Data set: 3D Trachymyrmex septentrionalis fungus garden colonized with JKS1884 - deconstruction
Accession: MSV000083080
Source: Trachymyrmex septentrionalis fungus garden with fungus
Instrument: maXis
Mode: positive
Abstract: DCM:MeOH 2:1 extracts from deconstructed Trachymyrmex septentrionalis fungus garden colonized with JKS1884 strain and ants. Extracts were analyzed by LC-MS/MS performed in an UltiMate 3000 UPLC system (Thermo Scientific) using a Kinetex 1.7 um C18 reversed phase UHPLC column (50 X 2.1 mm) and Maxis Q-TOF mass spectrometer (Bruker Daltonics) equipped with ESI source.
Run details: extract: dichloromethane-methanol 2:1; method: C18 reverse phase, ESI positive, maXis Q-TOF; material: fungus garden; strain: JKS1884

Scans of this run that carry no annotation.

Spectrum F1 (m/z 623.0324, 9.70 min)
BIG PEAKS [above 40% of base peak]: 477.991 540.008 620.708 623.033
MID-SIZE PEAKS [10-40%]: 282.281 300.326 393.967 413.973 415.973 455.989 475.992 541.010 558.021 620.662

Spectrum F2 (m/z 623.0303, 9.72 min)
BIG PEAKS [above 40% of base peak]: 540.005 620.708 623.034
MID-SIZE PEAKS [10-40%]: 300.325 331.951 393.970 413.977 415.977 455.988 475.991 477.987 558.020
SMALL PEAKS [below 10%]: 282.281 541.010

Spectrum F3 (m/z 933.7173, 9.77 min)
BIG PEAKS [above 40% of base peak]: 845.621 846.628 915.702 933.716
MID-SIZE PEAKS [10-40%]: 317.210 335.223 485.354 565.383 599.498 621.492 680.491 793.586 794.599 916.705

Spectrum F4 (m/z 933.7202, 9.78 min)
BIG PEAKS [above 40% of base peak]: 845.623 846.625 933.721
MID-SIZE PEAKS [10-40%]: 317.210 485.355 565.386 635.464 653.472 680.507 764.589 793.601 847.632 915.704 916.711

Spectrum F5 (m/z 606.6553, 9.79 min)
BIG PEAKS [above 40% of base peak]: 606.655
SMALL PEAKS [below 10%]: 207.100 209.117 267.270 282.317 296.333 323.330 328.358 340.394 341.392 352.395 545.453 590.659 604.670

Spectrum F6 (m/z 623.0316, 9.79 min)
BIG PEAKS [above 40% of base peak]: 540.007 620.709 623.036
MID-SIZE PEAKS [10-40%]: 300.290 300.329 351.957 393.972 413.977 415.975 455.992 475.993 477.990 541.006 558.020

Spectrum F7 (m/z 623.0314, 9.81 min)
BIG PEAKS [above 40% of base peak]: 540.009 620.707 623.034
MID-SIZE PEAKS [10-40%]: 282.275 300.288 300.328 393.974 415.974 455.987 475.991 477.989 541.009 558.017
SMALL PEAKS [below 10%]: 331.954

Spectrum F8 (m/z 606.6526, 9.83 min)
BIG PEAKS [above 40% of base peak]: 606.655
SMALL PEAKS [below 10%]: 267.264 284.332 296.333 323.328 324.336 326.377 328.345 340.394 352.394 354.372 590.653 604.514 604.669

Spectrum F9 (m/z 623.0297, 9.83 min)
BIG PEAKS [above 40% of base peak]: 540.002 620.704 623.032
MID-SIZE PEAKS [10-40%]: 282.278 300.325 393.971 413.983 415.972 455.986 475.993 477.990 558.015 620.646
SMALL PEAKS [below 10%]: 340.393

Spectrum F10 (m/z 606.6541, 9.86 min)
BIG PEAKS [above 40% of base peak]: 606.654
MID-SIZE PEAKS [10-40%]: 479.267
SMALL PEAKS [below 10%]: 177.094 195.100 237.108 267.269 268.268 284.328 296.334 323.326 328.357 352.388 480.269 604.642

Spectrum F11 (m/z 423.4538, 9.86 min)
BIG PEAKS [above 40% of base peak]: 123.125 144.173 186.182 256.299 267.273 296.292 314.299 334.350 338.363 340.404 354.381 370.366 394.400 421.213

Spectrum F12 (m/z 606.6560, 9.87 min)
BIG PEAKS [above 40% of base peak]: 606.656
SMALL PEAKS [below 10%]: 159.082 196.107 237.116 284.285 284.326 296.313 296.340 298.306 323.329 340.403 352.392 590.666 604.652

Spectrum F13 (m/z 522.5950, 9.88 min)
BIG PEAKS [above 40% of base peak]: 522.594
MID-SIZE PEAKS [10-40%]: 328.363
SMALL PEAKS [below 10%]: 239.235 242.289 264.259 268.303 270.318 271.330 282.316 284.340 296.332 300.324 310.353 520.582

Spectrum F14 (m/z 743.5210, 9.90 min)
BIG PEAKS [above 40% of base peak]: 433.306 655.435
MID-SIZE PEAKS [10-40%]: 335.216 431.288 432.292 434.308 505.325 617.415 656.446 657.440 701.430 743.514
SMALL PEAKS [below 10%]: 333.204 614.429

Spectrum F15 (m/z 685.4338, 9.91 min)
BIG PEAKS [above 40% of base peak]: 685.435
MID-SIZE PEAKS [10-40%]: 629.374
SMALL PEAKS [below 10%]: 223.203 268.293 300.278 379.317 381.291 423.200 441.224 445.324 485.373 573.306 574.316 630.369

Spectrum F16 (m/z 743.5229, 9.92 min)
BIG PEAKS [above 40% of base peak]: 431.287 433.305 490.299 655.430
MID-SIZE PEAKS [10-40%]: 306.156 317.203 335.217 432.294 434.307 503.312 574.396 603.398 656.430 701.425

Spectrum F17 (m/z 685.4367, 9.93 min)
BIG PEAKS [above 40% of base peak]: 685.432
MID-SIZE PEAKS [10-40%]: 629.369
SMALL PEAKS [below 10%]: 125.134 137.058 255.146 362.255 423.201 441.211 487.423 542.521 573.301 630.368 666.627 683.447

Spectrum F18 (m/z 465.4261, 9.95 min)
BIG PEAKS [above 40% of base peak]: 465.424
MID-SIZE PEAKS [10-40%]: 338.372 356.386
SMALL PEAKS [below 10%]: 103.069 123.084 161.100 214.251 297.133 305.149 340.396 357.381 463.287

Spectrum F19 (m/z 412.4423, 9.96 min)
BIG PEAKS [above 40% of base peak]: 282.304 300.312 410.455
MID-SIZE PEAKS [10-40%]: 268.289 283.308 284.317 301.316 324.351
SMALL PEAKS [below 10%]: 240.281 285.321 328.341 338.361 368.413 412.444

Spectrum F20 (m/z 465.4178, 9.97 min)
BIG PEAKS [above 40% of base peak]: 465.413
MID-SIZE PEAKS [10-40%]: 338.371 356.375
SMALL PEAKS [below 10%]: 107.068 183.172 230.151 249.148 284.321 289.138 296.329 324.354 339.372 340.390 357.375

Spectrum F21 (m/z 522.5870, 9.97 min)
BIG PEAKS [above 40% of base peak]: 282.305 328.347 520.567
MID-SIZE PEAKS [10-40%]: 98.987 110.103 268.297 270.309 284.322 296.322 312.351 329.341 338.358 356.384 520.520

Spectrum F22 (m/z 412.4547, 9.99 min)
BIG PEAKS [above 40% of base peak]: 282.308 284.323 300.319 410.462
MID-SIZE PEAKS [10-40%]: 142.156 283.313 285.329 301.321 310.339 312.362
SMALL PEAKS [below 10%]: 268.294 282.275 328.344 353.382

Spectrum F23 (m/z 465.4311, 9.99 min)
BIG PEAKS [above 40% of base peak]: 338.372 356.381
MID-SIZE PEAKS [10-40%]: 340.387
SMALL PEAKS [below 10%]: 102.090 114.128 123.083 127.106 159.187 184.203 243.211 256.295 283.262 324.357 339.367

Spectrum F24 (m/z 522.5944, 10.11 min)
BIG PEAKS [above 40% of base peak]: 522.592
MID-SIZE PEAKS [10-40%]: 282.313 328.357 520.581
SMALL PEAKS [below 10%]: 256.297 268.262 268.301 270.287 270.317 271.321 284.292 296.325 354.373 356.379

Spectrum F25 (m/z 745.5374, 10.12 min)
BIG PEAKS [above 40% of base peak]: 433.307 657.448
MID-SIZE PEAKS [10-40%]: 247.130 335.219 434.311 435.314 658.449
SMALL PEAKS [below 10%]: 336.225 492.318 505.334 659.457 727.527 728.548 745.533

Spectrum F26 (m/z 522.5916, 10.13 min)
BIG PEAKS [above 40% of base peak]: 522.596
MID-SIZE PEAKS [10-40%]: 328.355 520.577
SMALL PEAKS [below 10%]: 239.236 240.235 256.297 267.269 268.303 270.318 282.312 296.340 298.310 356.385 520.536

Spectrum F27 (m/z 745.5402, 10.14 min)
BIG PEAKS [above 40% of base peak]: 433.306
MID-SIZE PEAKS [10-40%]: 335.219 434.311 492.321 657.450 658.452
SMALL PEAKS [below 10%]: 247.130 435.316 505.326 745.540

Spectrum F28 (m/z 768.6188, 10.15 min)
BIG PEAKS [above 40% of base peak]: 377.319 378.323
MID-SIZE PEAKS [10-40%]: 107.088 131.087 145.103 157.100 159.116 171.111 173.095 199.147 251.178 393.318 394.316 411.324

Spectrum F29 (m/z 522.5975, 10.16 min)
BIG PEAKS [above 40% of base peak]: 522.590
MID-SIZE PEAKS [10-40%]: 328.354
SMALL PEAKS [below 10%]: 214.253 239.239 256.290 268.301 270.311 282.314 296.325 310.344 352.359 356.384 506.569 520.577

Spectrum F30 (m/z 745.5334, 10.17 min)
BIG PEAKS [above 40% of base peak]: 433.301
MID-SIZE PEAKS [10-40%]: 335.215 434.307 492.311 505.325 616.434 617.433 657.437 745.538
SMALL PEAKS [below 10%]: 435.315 491.317 493.320 506.323 658.442

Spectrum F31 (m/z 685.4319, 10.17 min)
BIG PEAKS [above 40% of base peak]: 685.431

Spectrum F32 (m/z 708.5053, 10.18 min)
BIG PEAKS [above 40% of base peak]: 495.251 551.312 607.374 663.439
MID-SIZE PEAKS [10-40%]: 439.191 496.255 552.314 608.375 664.444
SMALL PEAKS [below 10%]: 553.316 609.384 665.446

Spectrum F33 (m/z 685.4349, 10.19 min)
BIG PEAKS [above 40% of base peak]: 685.426

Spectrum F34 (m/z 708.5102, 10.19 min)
BIG PEAKS [above 40% of base peak]: 495.281 551.350 607.410
MID-SIZE PEAKS [10-40%]: 439.206 496.281 552.353 608.417 663.411 663.456 664.423 664.464
SMALL PEAKS [below 10%]: 495.402 551.485 553.355

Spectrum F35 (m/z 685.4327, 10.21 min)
BIG PEAKS [above 40% of base peak]: 685.431

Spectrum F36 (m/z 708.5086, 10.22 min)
BIG PEAKS [above 40% of base peak]: 495.263 551.325 607.386 663.451
MID-SIZE PEAKS [10-40%]: 439.202 496.270 552.329 608.394 664.450
SMALL PEAKS [below 10%]: 497.270 553.336 607.329 609.392 665.453

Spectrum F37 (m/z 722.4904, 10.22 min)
BIG PEAKS [above 40% of base peak]: 495.260 551.323 685.429
MID-SIZE PEAKS [10-40%]: 496.266 552.327 607.384 608.390 663.445
SMALL PEAKS [below 10%]: 439.202 664.448 686.432

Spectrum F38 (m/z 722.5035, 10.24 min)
BIG PEAKS [above 40% of base peak]: 495.262 551.324 685.432
MID-SIZE PEAKS [10-40%]: 439.198 496.264 552.329 607.387 608.391 663.448
SMALL PEAKS [below 10%]: 664.457 686.439

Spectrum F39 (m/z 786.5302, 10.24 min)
BIG PEAKS [above 40% of base peak]: 124.088
MID-SIZE PEAKS [10-40%]: 123.091 125.085 495.265 551.324 607.391 663.453
SMALL PEAKS [below 10%]: 496.276 552.329 608.391 664.453

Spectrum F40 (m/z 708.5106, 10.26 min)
BIG PEAKS [above 40% of base peak]: 495.265 551.327 607.389 663.452
MID-SIZE PEAKS [10-40%]: 439.201 496.270 552.331 608.393 664.456
SMALL PEAKS [below 10%]: 497.271 553.337 609.398 665.456

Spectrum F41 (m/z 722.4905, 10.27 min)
BIG PEAKS [above 40% of base peak]: 685.435
MID-SIZE PEAKS [10-40%]: 495.264 551.326 607.389
SMALL PEAKS [below 10%]: 496.268 552.333 608.396 686.437

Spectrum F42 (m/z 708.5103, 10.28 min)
BIG PEAKS [above 40% of base peak]: 495.265 551.328 607.390
MID-SIZE PEAKS [10-40%]: 439.202 496.268 552.331 608.393 663.451 664.456
SMALL PEAKS [below 10%]: 440.206 497.272 553.333 609.399

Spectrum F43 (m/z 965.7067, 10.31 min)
BIG PEAKS [above 40% of base peak]: 685.466 725.492 749.491 750.497 819.579 837.586 838.595
MID-SIZE PEAKS [10-40%]: 335.216 525.351 669.465 697.463 708.493 877.612 878.633

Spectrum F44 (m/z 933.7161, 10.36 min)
BIG PEAKS [above 40% of base peak]: 805.592 806.597
MID-SIZE PEAKS [10-40%]: 525.347 526.354 597.369 933.712
SMALL PEAKS [below 10%]: 207.105 695.525 707.475 804.587 807.636 808.618 846.672 915.712

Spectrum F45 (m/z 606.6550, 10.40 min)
BIG PEAKS [above 40% of base peak]: 606.654
SMALL PEAKS [below 10%]: 267.271 268.273 284.293 284.328 285.301 296.329 298.307 323.332 328.355 352.394 354.373 590.653 604.636

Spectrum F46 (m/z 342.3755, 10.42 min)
BIG PEAKS [above 40% of base peak]: 254.284 272.297 340.397
MID-SIZE PEAKS [10-40%]: 170.192 226.257 273.302 282.316
SMALL PEAKS [below 10%]: 156.177 255.280 256.299 257.309 298.350 310.358 342.377

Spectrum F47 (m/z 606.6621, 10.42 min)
BIG PEAKS [above 40% of base peak]: 606.664
SMALL PEAKS [below 10%]: 267.265 268.273 282.319 284.301 284.334 296.338 323.334 328.362 338.386 340.395 352.398 356.402 604.664

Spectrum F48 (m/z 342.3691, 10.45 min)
BIG PEAKS [above 40% of base peak]: 254.287 272.297
MID-SIZE PEAKS [10-40%]: 198.223 255.287 273.302 282.319 310.348 340.393
SMALL PEAKS [below 10%]: 156.182 184.201 240.268 256.304 268.308 283.320

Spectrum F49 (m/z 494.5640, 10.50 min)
BIG PEAKS [above 40% of base peak]: 494.563
MID-SIZE PEAKS [10-40%]: 300.328
SMALL PEAKS [below 10%]: 137.091 256.295 270.316 272.294 301.327 338.384 356.383 357.388 363.171 408.798 415.783 492.547

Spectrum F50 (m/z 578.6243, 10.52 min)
BIG PEAKS [above 40% of base peak]: 578.628
MID-SIZE PEAKS [10-40%]: 300.324 576.633
SMALL PEAKS [below 10%]: 256.294 267.265 268.305 270.317 284.326 295.300 326.373 328.354 352.384 536.387 576.533

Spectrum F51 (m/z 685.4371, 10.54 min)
BIG PEAKS [above 40% of base peak]: 615.495 685.435
MID-SIZE PEAKS [10-40%]: 616.494 617.506
SMALL PEAKS [below 10%]: 335.250 337.269 377.317 431.296 617.451 682.745

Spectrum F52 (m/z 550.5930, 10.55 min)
BIG PEAKS [above 40% of base peak]: 550.598
MID-SIZE PEAKS [10-40%]: 267.267 296.333 548.602
SMALL PEAKS [below 10%]: 95.086 268.274 270.315 272.298 282.316 297.329 298.360 300.322 356.387 535.591

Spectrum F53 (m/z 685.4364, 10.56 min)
BIG PEAKS [above 40% of base peak]: 615.494 616.500 685.434
SMALL PEAKS [below 10%]: 123.112 133.098 313.267 448.399 505.339 573.327 615.405 617.506 618.522 683.346 683.616

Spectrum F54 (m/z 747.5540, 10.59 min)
BIG PEAKS [above 40% of base peak]: 433.306 617.419
MID-SIZE PEAKS [10-40%]: 434.311 492.318 618.417 747.549
SMALL PEAKS [below 10%]: 207.094 333.207 337.235 435.317 449.316 493.318 505.331 619.422

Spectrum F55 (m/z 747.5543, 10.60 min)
BIG PEAKS [above 40% of base peak]: 433.307 617.417
MID-SIZE PEAKS [10-40%]: 434.306 618.418 619.417 747.548
SMALL PEAKS [below 10%]: 207.099 435.312 492.319 505.326 599.401

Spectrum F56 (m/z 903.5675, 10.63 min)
BIG PEAKS [above 40% of base peak]: 520.248 521.249 606.286 903.564
MID-SIZE PEAKS [10-40%]: 460.225 492.249 519.241 548.283 575.264 593.277 607.287 635.281 885.545 886.564

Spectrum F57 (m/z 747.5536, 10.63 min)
BIG PEAKS [above 40% of base peak]: 433.313 617.419
MID-SIZE PEAKS [10-40%]: 207.100 319.225 333.200 434.299 561.411 618.432
SMALL PEAKS [below 10%]: 183.122 342.193 451.336 591.418 599.403 619.432

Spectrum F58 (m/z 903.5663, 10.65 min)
BIG PEAKS [above 40% of base peak]: 520.251 606.287 903.577
MID-SIZE PEAKS [10-40%]: 460.223 492.252 505.231 519.242 521.252 548.281 575.269 607.290 635.293 886.558 887.562

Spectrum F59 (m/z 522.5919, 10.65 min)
BIG PEAKS [above 40% of base peak]: 522.594
SMALL PEAKS [below 10%]: 268.292 270.314 282.316 284.329 296.330 298.311 323.326 328.357 352.383 356.389 370.370 520.539 520.583

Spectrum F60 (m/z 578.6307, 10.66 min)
BIG PEAKS [above 40% of base peak]: 578.625
MID-SIZE PEAKS [10-40%]: 270.319 300.327 576.637
SMALL PEAKS [below 10%]: 111.121 239.237 240.262 256.259 268.289 295.308 296.323 324.368 326.374 576.603
